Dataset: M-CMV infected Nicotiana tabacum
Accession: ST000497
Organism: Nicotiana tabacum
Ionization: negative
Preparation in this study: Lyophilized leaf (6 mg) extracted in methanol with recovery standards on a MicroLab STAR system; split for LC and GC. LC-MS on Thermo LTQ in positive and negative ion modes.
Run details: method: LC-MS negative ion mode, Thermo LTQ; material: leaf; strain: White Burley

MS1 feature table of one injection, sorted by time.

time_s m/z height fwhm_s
372 944.7 2.2e3 6
372 794.7 2.0e3 3
372 891.9 2.0e3 5
372 747.6 1.7e3 9
372 957.2 1.7e3 4
372 547.5 1.5e3 11
372 542.1 1.4e3 3
372 781.9 9.6e2 3
372 808.7 4.8e3 10
372 355.3 4.1e3 7
372 829.7 4.0e3 4
372 844.7 3.2e3 6
372 751.6 3.1e3 14
372 597.5 2.4e3 4
372 778.6 2.4e3 7
372 733.7 2.3e3 4
372 678.8 2.2e3 9
372 683.5 1.9e3 4
372 805.7 1.8e3 11
372 942.6 1.6e3 6
372 932.1 1.6e3 5
372 692.0 1.6e3 8
372 434.6 1.5e3 4
372 905.0 1.5e3 3
372 154.2 1.4e3 16
372 195.1 1.4e3 15
372 211.1 1.4e3 18
372 386.7 1.3e3 7
372 867.3 1.3e3 5
372 947.9 1.3e3 2
372 894.5 1.2e3 5
372 611.4 1.1e3 3
372 881.6 1.0e3 8
372 387.7 1.0e3 2
372 585.4 9.6e2 8
372 579.6 9.0e2 5
372 432.7 7.8e2 4
373 820.4 4.7e3 14
373 594.9 2.8e3 4
373 654.3 2.7e3 5
373 826.8 2.7e3 5
373 381.4 2.6e3 3
373 655.5 2.4e3 6
373 787.5 2.4e3 4
373 776.8 1.6e3 3
373 391.4 1.5e3 3
373 816.7 1.4e3 3
373 462.8 1.1e3 6
373 413.2 1.1e3 4
373 549.7 8.9e2 5
373 429.0 8.1e2 4
373 918.8 7.9e2 5
373 144.3 3.7e3 4
373 673.7 3.7e3 2
373 675.8 3.1e3 4
373 674.8 2.7e3 12
373 175.1 2.5e3 22
373 806.5 2.3e3 7
373 609.7 2.3e3 3
373 389.2 2.2e3 14
373 160.1 2.2e3 7
373 641.9 2.1e3 5
373 788.8 2.1e3 6
373 956.9 2.0e3 4
373 705.7 1.7e3 8
373 722.6 1.7e3 10
373 765.5 1.7e3 2
373 932.6 1.6e3 5
373 385.0 1.5e3 2
373 796.5 1.4e3 4
373 699.2 1.2e3 3
373 591.7 1.1e3 3
373 361.4 1.0e3 4
373 795.6 9.7e2 7
373 953.8 9.5e2 6
373 866.5 9.2e2 2
373 217.1 6.6e2 13
374 809.7 2.7e3 5
374 599.5 1.8e3 3
374 337.5 1.7e3 4
374 689.0 1.6e3 5
374 465.2 1.5e3 3
374 904.2 9.7e2 4
374 841.0 8.9e2 4
374 766.9 8.8e2 5
374 913.4 4.2e3 6
374 658.7 2.3e3 3
374 935.6 2.2e3 8
374 505.5 2.0e3 2
374 890.0 1.8e3 3
374 825.8 1.4e3 5
374 951.8 1.1e3 5
374 691.1 1.1e3 4
374 681.1 1.1e3 2
374 270.4 1.0e3 10
374 291.3 8.9e2 4
374 721.7 3.9e3 5
374 708.6 1.4e3 4
374 689.9 1.3e3 2
374 781.3 9.8e2 6
